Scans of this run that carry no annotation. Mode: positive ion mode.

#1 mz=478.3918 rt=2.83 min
59.060: 0.02
88.113: 0.64
167.997: 0.04
172.126: 0.02
443.346: 0.04
443.362: 0.03
460.197: 0.04
460.235: 0.02
460.388: 0.02
460.407: 0.03
461.340: 0.02
461.366: 0.06
478.393: 1.00

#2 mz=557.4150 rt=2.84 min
59.064: 0.01
89.060: 0.02
133.085: 0.03
159.078: 0.03
160.081: 0.01
175.014: 0.01
177.110: 0.02
221.139: 0.01
265.163: 0.01
313.315: 0.01
436.767: 0.01
484.197: 0.02
539.443: 0.02
540.256: 0.21
540.384: 0.01
547.324: 0.01
548.899: 0.14
557.411: 1.00

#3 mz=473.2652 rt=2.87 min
59.061: 0.14
88.116: 0.01
413.252: 0.05
420.393: 0.02
440.316: 0.02
456.370: 0.02
473.265: 1.00

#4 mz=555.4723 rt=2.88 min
59.062: 0.13
207.035: 0.04
223.062: 0.10
224.063: 0.12
266.999: 0.05
267.997: 0.05
281.054: 0.10
282.052: 0.12
355.072: 0.22
356.072: 0.31
371.099: 0.20
372.105: 0.55
421.198: 0.06
520.136: 0.04
538.145: 0.05
538.177: 0.05
538.440: 0.05
555.472: 1.00

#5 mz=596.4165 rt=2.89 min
137.060: 0.10
279.227: 0.07
403.355: 0.48
405.367: 0.05
406.384: 0.05
427.370: 0.04
468.371: 0.05
538.375: 0.04
543.359: 0.10
543.389: 0.06
543.478: 0.33
543.506: 0.05
560.476: 0.09
561.485: 0.94
578.491: 0.26
579.381: 0.04
579.496: 0.34
596.420: 1.00

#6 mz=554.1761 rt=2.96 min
207.032: 0.07
223.062: 0.21
266.999: 0.16
281.050: 0.19
297.083: 0.05
355.069: 0.60
371.100: 1.00
420.189: 0.05
445.121: 0.03
519.135: 0.05
537.143: 0.08
537.445: 0.05
554.175: 0.26

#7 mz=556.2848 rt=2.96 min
159.080: 0.15
207.029: 0.06
223.062: 0.11
224.062: 0.05
225.060: 0.06
266.998: 0.06
281.052: 0.06
283.048: 0.08
355.072: 0.11
356.075: 0.06
357.067: 0.28
371.099: 0.20
372.102: 0.15
373.098: 0.49
483.195: 0.07
539.143: 0.08
539.255: 1.00
539.435: 0.08

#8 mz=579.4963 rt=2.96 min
301.139: 1.00
525.449: 0.03
543.464: 0.04
561.490: 0.15

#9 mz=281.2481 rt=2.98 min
121.029: 0.05
123.037: 0.04
149.022: 0.57
150.025: 0.91
151.028: 1.00
205.090: 0.03
206.087: 0.06
207.090: 0.15
263.237: 0.04

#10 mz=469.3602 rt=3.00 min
89.058: 0.09
133.082: 0.05
177.108: 0.07
243.149: 0.04
340.209: 0.09
353.224: 0.07
371.232: 0.03
406.368: 0.03
406.386: 0.05
416.357: 0.12
434.357: 0.05
434.374: 0.11
452.333: 0.08
452.374: 0.05
452.392: 0.04
459.275: 0.07
460.850: 0.62
469.360: 1.00

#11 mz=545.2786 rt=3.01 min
165.031: 0.04
183.041: 0.11
229.003: 0.28
379.107: 0.09
435.169: 1.00
545.280: 0.53

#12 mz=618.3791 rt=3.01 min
88.074: 0.01
88.112: 0.27
119.086: 0.01
263.127: 0.03
299.241: 0.01
337.232: 0.05
338.243: 0.06
339.260: 0.01
411.175: 0.03
435.163: 0.02
455.340: 0.01
531.273: 0.04
531.289: 0.01
545.260: 0.01
618.374: 1.00

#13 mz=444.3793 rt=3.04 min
59.063: 0.28
177.155: 0.02
185.117: 0.02
266.254: 0.02
279.235: 0.02
310.220: 0.02
311.297: 0.01
324.232: 0.03
345.364: 0.03
363.296: 0.03
363.359: 0.08
381.362: 0.02
381.374: 0.06
391.350: 0.05
408.406: 0.03
409.370: 0.12
427.340: 0.03
444.380: 1.00

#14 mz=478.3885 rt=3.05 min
88.113: 0.75
443.332: 0.06
461.346: 0.05
461.392: 0.02
478.392: 1.00

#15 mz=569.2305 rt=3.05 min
99.081: 0.01
255.235: 0.01
273.255: 0.01
279.236: 0.01
279.252: 0.01
319.216: 0.01
418.388: 0.02
465.253: 0.01
498.421: 0.01
498.439: 0.01
515.442: 0.01
516.446: 0.10
534.460: 0.18
534.498: 0.01
551.473: 0.01
551.496: 0.02
552.467: 0.13
569.232: 1.00

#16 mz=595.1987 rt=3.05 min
59.064: 0.05
279.227: 0.09
317.104: 0.07
317.119: 0.05
392.358: 0.13
405.363: 0.11
406.366: 0.06
524.455: 0.06
531.482: 0.06
542.464: 0.18
559.472: 0.19
559.498: 0.07
560.475: 1.00
577.481: 0.25
577.507: 0.11
578.487: 0.60
578.536: 0.05
595.200: 0.14

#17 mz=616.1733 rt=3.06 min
246.234: 0.01
263.238: 0.01
264.246: 0.01
265.247: 0.01
281.243: 0.01
282.249: 0.02
317.264: 0.01
318.266: 0.01
318.280: 0.01
440.373: 0.02
449.255: 0.01
498.135: 0.02
557.157: 0.11
563.512: 0.01
581.492: 0.01
599.510: 0.02
616.172: 1.00

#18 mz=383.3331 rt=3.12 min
81.071: 0.02
301.138: 0.26
309.208: 0.02
323.223: 0.56
324.228: 0.03
365.333: 0.03
383.328: 1.00

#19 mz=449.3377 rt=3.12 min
59.062: 0.55
104.993: 0.06
117.008: 0.04
147.018: 0.04
213.016: 0.04
243.014: 0.15
315.224: 0.08
361.086: 0.08
367.282: 1.00
389.238: 0.04
389.261: 0.22
417.151: 0.15
431.384: 0.04

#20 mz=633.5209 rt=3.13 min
59.062: 0.08
335.189: 0.01
353.201: 0.04
498.149: 0.01
571.183: 0.01
573.167: 0.01
573.271: 0.01
573.338: 0.02
573.447: 0.01
597.432: 0.01
615.165: 0.01
616.176: 0.03
616.203: 0.03
616.353: 0.01
616.472: 0.01
616.495: 0.01
631.441: 0.01
633.515: 1.00

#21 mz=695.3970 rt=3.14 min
59.062: 0.04
351.307: 1.00
580.538: 0.27
635.459: 0.22

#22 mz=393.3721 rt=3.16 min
57.072: 0.03
113.134: 0.05
149.023: 0.38
150.026: 0.41
151.028: 0.26
167.040: 0.04
168.041: 0.04
169.042: 0.03
172.114: 0.06
280.167: 0.11
351.299: 0.05
351.315: 0.10
352.313: 1.00
375.332: 0.07
393.366: 0.22

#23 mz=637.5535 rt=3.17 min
59.061: 0.20
59.069: 0.07
293.098: 0.03
331.239: 0.04
331.260: 0.04
337.007: 0.16
355.218: 0.11
357.188: 0.07
525.176: 0.44
577.406: 0.21
581.245: 1.00
602.512: 0.12
619.449: 0.10

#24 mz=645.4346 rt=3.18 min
301.073: 0.05
301.140: 1.00
367.283: 0.15
585.396: 0.06
645.435: 0.33

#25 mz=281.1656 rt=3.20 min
121.027: 0.04
122.031: 0.04
123.032: 0.03
149.022: 0.59
150.026: 0.75
151.028: 1.00
205.083: 0.05
206.089: 0.08
207.091: 0.15
281.166: 0.22

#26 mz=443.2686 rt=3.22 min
309.209: 0.45
323.226: 1.00
341.239: 0.05
383.250: 0.27
443.267: 0.51

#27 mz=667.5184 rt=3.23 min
309.211: 0.13
323.225: 0.14
327.222: 0.01
341.235: 0.01
383.244: 0.03
607.496: 0.12
649.496: 0.01
665.394: 0.01
667.518: 1.00

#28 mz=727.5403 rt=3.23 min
309.209: 0.11
323.223: 0.07
383.249: 0.04
443.266: 0.21
607.496: 0.09
667.518: 1.00
727.537: 0.17

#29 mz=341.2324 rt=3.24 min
229.030: 0.03
281.246: 0.06
323.226: 1.00

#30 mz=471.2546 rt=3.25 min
59.063: 0.02
149.133: 0.01
301.145: 0.02
310.259: 0.01
408.392: 0.02
411.227: 0.02
411.265: 0.01
411.282: 0.01
413.263: 0.16
418.366: 0.07
435.413: 0.01
436.386: 0.05
436.407: 0.04
454.232: 0.01
454.304: 0.01
454.382: 0.01
454.404: 0.04
471.253: 1.00

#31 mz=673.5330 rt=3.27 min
329.243: 0.80
367.285: 0.15
389.264: 0.08
613.406: 0.07
613.499: 0.24
615.425: 0.03
631.511: 0.04
637.448: 0.03
673.528: 1.00

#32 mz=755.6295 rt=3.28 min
59.061: 0.09
219.176: 0.19
329.248: 0.36
365.133: 0.26
365.267: 0.08
365.307: 0.08
411.253: 0.38
471.260: 0.09
477.412: 0.06
555.347: 0.10
657.451: 0.11
669.472: 0.04
695.388: 0.19
695.418: 0.38
695.449: 0.07
695.504: 1.00
711.513: 0.19
738.562: 0.08

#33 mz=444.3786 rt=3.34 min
59.063: 0.28
135.118: 0.01
185.118: 0.03
310.212: 0.02
323.229: 0.01
324.230: 0.12
345.351: 0.02
363.294: 0.02
363.364: 0.05
377.297: 0.01
381.372: 0.10
384.252: 0.03
391.364: 0.02
395.320: 0.02
395.351: 0.01
409.369: 0.11
427.376: 0.07
444.381: 1.00

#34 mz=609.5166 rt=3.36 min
59.062: 0.09
279.232: 0.03
280.238: 0.03
313.150: 0.04
489.252: 0.06
489.350: 0.03
527.234: 0.03
528.464: 0.04
549.306: 0.03
549.363: 0.06
556.440: 0.03
573.436: 0.03
574.494: 0.18
591.509: 0.03
592.374: 0.03
592.465: 0.05
592.504: 0.09
609.518: 1.00

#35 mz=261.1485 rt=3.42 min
98.976: 1.00
99.981: 0.38
139.998: 0.18
140.012: 0.07
141.001: 0.28
141.040: 0.09
158.995: 0.35
159.031: 0.18
160.033: 0.30
200.020: 0.13
201.061: 0.25
220.093: 0.28
244.112: 0.29
244.153: 0.59

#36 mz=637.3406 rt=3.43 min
59.062: 0.06
89.060: 0.14
133.085: 0.28
165.031: 0.10
177.112: 0.20
221.136: 0.06
337.033: 0.06
341.343: 0.11
353.188: 0.33
393.086: 0.10
502.815: 0.07
525.174: 0.08
525.215: 0.16
581.230: 0.08
581.270: 0.52
601.411: 0.06
628.952: 1.00
635.368: 0.06

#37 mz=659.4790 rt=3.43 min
89.060: 0.02
133.085: 0.03
177.112: 0.03
221.142: 0.01
265.170: 0.01
309.195: 0.01
341.338: 0.01
353.214: 0.01
385.371: 0.01
524.832: 0.01
650.970: 0.11
657.388: 0.01
659.481: 1.00

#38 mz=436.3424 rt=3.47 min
88.115: 0.01
113.136: 0.01
149.023: 0.31
167.035: 0.08
261.041: 0.09
261.143: 0.01
261.169: 0.01
279.156: 0.09
377.129: 0.13
391.283: 0.38
401.309: 0.02
401.352: 0.02
419.318: 0.02
419.367: 0.09
436.345: 1.00

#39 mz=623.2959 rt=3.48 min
59.063: 0.09
301.146: 0.01
328.088: 0.02
345.219: 0.02
451.208: 0.01
471.235: 0.01
503.340: 0.01
560.482: 0.02
563.224: 0.02
563.253: 0.01
563.346: 0.02
563.400: 0.06
588.505: 0.01
588.551: 0.02
605.539: 0.01
606.640: 0.01
623.304: 1.00

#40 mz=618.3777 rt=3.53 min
88.113: 0.13
133.085: 0.01
337.234: 0.02
421.244: 0.03
441.331: 0.02
455.331: 0.04
469.372: 0.02
531.258: 0.02
559.169: 0.03
600.457: 0.02
601.378: 0.01
601.439: 0.02
601.516: 0.02
601.530: 0.01
609.918: 0.04
609.948: 0.01
614.344: 0.05
618.380: 1.00

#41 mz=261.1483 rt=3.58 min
59.064: 0.17
98.974: 1.00
99.979: 0.47
140.000: 0.38
141.004: 0.19
141.011: 0.09
158.990: 0.06
158.997: 0.42
159.010: 0.06
159.032: 0.39
159.997: 0.23
160.038: 0.32
198.956: 0.03
201.031: 0.13
201.050: 0.10
219.099: 0.10
244.192: 0.10
261.146: 0.42

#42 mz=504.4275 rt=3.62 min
59.061: 0.03
149.023: 0.04
165.091: 0.05
391.284: 0.04
428.366: 1.00
446.376: 0.63
469.342: 0.04
469.362: 0.07
504.426: 0.60

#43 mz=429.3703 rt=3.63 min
59.063: 0.14
132.143: 0.06
165.089: 0.90
179.102: 0.09
205.116: 0.08
362.316: 0.04
371.275: 0.06
383.329: 0.14
394.373: 0.16
412.366: 0.06
412.399: 0.04
429.367: 1.00

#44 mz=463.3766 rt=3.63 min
88.112: 0.08
125.056: 0.03
137.052: 0.02
167.070: 0.06
179.176: 0.03
213.128: 0.03
319.345: 0.07
381.291: 0.15
403.352: 0.12
427.358: 0.21
430.097: 0.04
445.361: 0.20
445.378: 0.03
445.413: 0.08
446.261: 0.06
446.352: 0.08
446.398: 0.02
463.380: 1.00

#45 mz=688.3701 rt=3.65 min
105.071: 0.06
149.023: 0.06
280.156: 0.03
285.171: 0.08
391.283: 0.08
392.289: 0.11
393.290: 0.09
411.199: 0.04
413.215: 0.04
431.227: 0.28
483.188: 0.03
511.258: 0.07
549.270: 0.13
551.284: 0.40
625.408: 0.04
671.341: 0.61
671.391: 0.04
688.370: 1.00

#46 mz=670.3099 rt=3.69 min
541.161: 0.08
597.218: 0.22
653.282: 1.00
653.361: 0.06
670.312: 0.24

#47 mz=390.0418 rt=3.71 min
101.060: 0.05
131.055: 0.22
133.058: 0.39
141.087: 0.11
149.068: 0.12
150.032: 0.18
241.183: 0.60
261.222: 0.23
341.305: 0.18
349.055: 0.27
355.069: 0.27
355.255: 0.27
355.291: 1.00
371.973: 0.09
372.323: 0.19
373.217: 0.47
373.304: 0.19
373.341: 0.47

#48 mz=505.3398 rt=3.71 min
59.065: 0.05
89.061: 0.11
133.085: 0.20
155.099: 0.04
177.113: 0.16
221.135: 0.07
265.165: 0.04
341.339: 0.05
353.212: 0.04
362.222: 0.11
370.737: 0.04
385.377: 0.03
415.250: 0.04
488.358: 0.10
496.875: 1.00
497.378: 0.04
503.308: 0.07
505.343: 0.27

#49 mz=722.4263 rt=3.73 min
88.113: 0.10
184.070: 0.01
313.145: 0.01
315.144: 0.01
332.286: 0.01
413.250: 0.01
413.267: 0.04
585.168: 0.01
607.597: 0.01
635.346: 0.02
659.386: 0.02
662.398: 0.01
692.501: 0.02
705.445: 0.01
705.478: 0.03
705.510: 0.02
722.429: 1.00

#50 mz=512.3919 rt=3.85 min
323.324: 0.12
327.200: 0.31
335.329: 0.11
363.318: 0.15
379.356: 0.34
389.337: 0.16
407.354: 0.21
417.338: 0.12
421.367: 1.00
430.250: 0.12
431.354: 0.20
449.366: 0.45
467.381: 0.44
477.219: 0.20
477.363: 0.38
477.386: 0.19
495.351: 0.14
495.376: 0.70

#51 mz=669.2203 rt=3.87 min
59.062: 0.13
184.078: 0.01
413.274: 0.01
426.886: 0.01
521.268: 0.01
544.922: 0.01
633.428: 0.01
652.359: 0.01
669.221: 1.00

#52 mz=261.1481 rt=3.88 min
54.989: 0.05
56.963: 0.05
69.072: 0.04
98.975: 1.00
99.979: 0.17
140.001: 0.28
141.007: 0.14
158.997: 0.15
159.010: 0.07
159.029: 0.19
160.037: 0.40
200.015: 0.13
200.999: 0.08
201.068: 0.18
201.135: 0.10
220.031: 0.05
226.137: 0.13

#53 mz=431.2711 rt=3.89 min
129.053: 0.07
153.057: 0.13
175.149: 0.14
177.104: 0.07
205.190: 0.07
252.241: 0.08
288.902: 0.08
297.277: 0.11
298.282: 0.30
360.367: 0.16
360.401: 0.09
378.343: 0.07
378.371: 0.28
396.368: 0.28
396.398: 1.00
413.342: 0.10
413.392: 0.07
414.358: 0.24

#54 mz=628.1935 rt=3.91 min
207.031: 0.06
223.063: 0.23
241.074: 0.03
266.999: 0.16
281.051: 0.16
297.083: 0.08
341.018: 0.16
355.070: 0.84
371.102: 1.00
429.090: 0.14
445.120: 0.27
593.157: 0.09
611.168: 0.07
628.192: 0.88

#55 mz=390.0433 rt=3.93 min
111.049: 0.17
129.052: 0.14
130.054: 0.14
133.079: 0.11
149.021: 0.27
297.279: 0.65
297.297: 0.21
349.066: 0.36
349.159: 0.18
355.083: 0.14
355.206: 0.18
355.240: 0.18
355.265: 0.54
355.289: 0.53
372.315: 0.62
373.276: 0.23
373.306: 0.33
373.325: 1.00

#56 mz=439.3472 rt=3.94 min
89.061: 0.02
133.083: 0.05
175.096: 0.02
177.109: 0.04
199.132: 0.02
221.143: 0.03
296.188: 0.06
315.299: 0.02
333.320: 0.07
351.327: 0.10
398.298: 0.15
415.255: 0.06
421.402: 0.06
422.318: 0.04
422.332: 0.04
422.368: 0.02
430.838: 0.29
439.347: 1.00

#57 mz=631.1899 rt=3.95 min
223.066: 0.08
225.053: 0.08
268.996: 0.07
343.016: 0.11
355.078: 0.10
356.070: 0.19
357.057: 0.09
357.070: 0.15
358.067: 0.19
371.099: 0.08
372.104: 0.23
373.096: 0.28
374.103: 0.40
432.085: 0.08
447.120: 0.13
571.414: 0.11
599.468: 0.12
631.190: 1.00

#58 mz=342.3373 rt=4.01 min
301.141: 1.00
307.297: 0.04
325.309: 0.18
342.340: 0.11

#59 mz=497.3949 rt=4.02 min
59.063: 0.22
104.110: 0.02
184.068: 0.05
270.284: 0.03
374.270: 0.02
377.118: 0.06
377.133: 0.05
377.152: 0.03
415.263: 0.03
415.287: 0.04
420.371: 0.02
437.298: 0.01
462.425: 0.04
479.247: 0.02
479.414: 0.02
480.396: 0.03
480.407: 0.02
497.398: 1.00

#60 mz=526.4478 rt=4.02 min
59.062: 0.02
88.113: 0.33
133.084: 0.01
205.164: 0.01
327.196: 0.03
397.300: 0.02
413.263: 0.09
420.425: 0.02
473.427: 0.08
473.452: 0.05
491.053: 0.02
491.444: 0.16
509.224: 0.02
509.340: 0.02
509.400: 0.04
509.455: 0.06
509.479: 0.02
526.444: 1.00

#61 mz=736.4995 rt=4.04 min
59.062: 0.02
59.069: 0.01
184.075: 0.03
413.262: 0.04
413.286: 0.02
458.387: 0.04
618.193: 0.04
676.181: 0.02
676.394: 0.01
692.387: 0.02
695.417: 0.01
700.378: 0.01
701.411: 0.03
701.439: 0.04
736.501: 1.00

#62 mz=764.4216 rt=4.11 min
219.176: 0.07
220.178: 0.07
221.180: 0.03
222.184: 0.01
357.304: 0.01
391.277: 0.01
393.299: 0.01
394.306: 0.02
546.265: 0.04
579.535: 0.27
619.389: 0.01
691.425: 0.01
704.412: 0.02
704.436: 0.01
736.428: 0.02
764.426: 1.00

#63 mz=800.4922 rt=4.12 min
59.062: 0.03
149.022: 0.06
150.026: 0.02
167.032: 0.01
184.072: 0.02
261.146: 0.02
262.153: 0.01
279.155: 0.02
391.286: 0.13
392.289: 0.24
393.290: 0.16
409.326: 0.02
410.259: 0.02
725.500: 0.02
782.532: 0.02
782.571: 0.02
782.585: 0.01
800.495: 1.00

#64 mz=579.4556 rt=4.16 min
301.141: 0.44
543.475: 0.04
544.481: 0.05
561.488: 0.07
562.490: 0.14
579.459: 1.00

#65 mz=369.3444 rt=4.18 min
88.112: 0.13
89.119: 0.04
109.097: 0.04
109.111: 0.04
147.121: 0.05
161.130: 0.19
175.144: 0.05
199.960: 0.04
200.978: 0.06
243.214: 0.16
266.974: 0.04
301.149: 0.19
308.965: 0.04
309.165: 0.05
319.314: 0.07
324.327: 1.00
337.311: 0.15
351.254: 0.15

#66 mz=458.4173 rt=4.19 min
59.062: 0.03
88.113: 0.78
173.041: 0.04
282.245: 0.03
283.243: 0.05
286.169: 0.06
339.075: 0.05
357.285: 0.05
377.289: 0.05
391.358: 0.11
398.284: 0.04
405.342: 0.04
423.316: 0.13
423.387: 0.08
441.324: 0.18
441.350: 0.13
441.391: 0.35
458.418: 1.00

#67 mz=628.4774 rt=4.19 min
59.063: 0.04
119.087: 0.15
133.099: 0.05
177.090: 0.19
238.157: 0.08
331.287: 0.08
350.347: 0.10
355.215: 0.05
371.090: 0.05
383.239: 0.15
413.262: 0.09
453.363: 0.11
569.378: 0.06
611.390: 0.07
611.422: 0.51
611.450: 0.55
611.483: 0.04
628.486: 1.00

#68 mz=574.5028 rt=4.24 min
149.023: 0.40
205.086: 0.29
279.159: 0.80
296.186: 0.04
401.413: 0.05
419.425: 0.28
437.435: 0.64
465.430: 0.33
521.453: 0.12
539.463: 0.30
557.471: 1.00

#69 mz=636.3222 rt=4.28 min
589.283: 0.10
619.294: 1.00
636.322: 0.14

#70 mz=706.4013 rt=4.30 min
88.113: 0.10
184.069: 0.07
301.141: 0.02
316.191: 0.01
413.272: 0.03
415.332: 0.02
428.265: 0.02
428.305: 0.02
525.901: 0.01
646.135: 0.02
648.502: 0.04
671.461: 0.01
689.417: 0.02
689.451: 0.03
689.490: 0.02
689.526: 0.01
689.576: 0.01
706.406: 1.00

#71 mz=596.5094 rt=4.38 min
89.060: 0.01
133.086: 0.03
177.111: 0.02
327.203: 0.02
341.339: 0.01
385.365: 0.01
515.484: 0.04
525.466: 0.03
543.479: 0.13
561.488: 0.23
579.488: 0.42
596.508: 1.00

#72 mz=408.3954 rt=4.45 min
71.087: 0.03
113.133: 0.03
149.023: 1.00
167.033: 0.15
261.150: 0.04
279.160: 0.11
391.284: 0.72
408.396: 0.04

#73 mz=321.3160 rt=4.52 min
69.071: 0.01
69.078: 0.01
83.083: 0.01
95.086: 0.02
97.068: 0.02
135.114: 0.05
149.027: 0.06
156.969: 0.01
209.078: 0.04
219.172: 0.07
238.159: 0.07
303.236: 0.04
303.297: 0.09
321.319: 1.00

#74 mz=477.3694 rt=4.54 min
213.164: 0.03
215.142: 0.10
223.052: 0.13
243.175: 0.04
271.205: 0.17
279.115: 0.26
305.034: 0.15
335.177: 0.51
361.097: 0.36
417.159: 1.00
477.365: 0.05

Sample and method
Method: reversed-phase LC-MS positive mode QTOF
Run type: pooled QC
Study: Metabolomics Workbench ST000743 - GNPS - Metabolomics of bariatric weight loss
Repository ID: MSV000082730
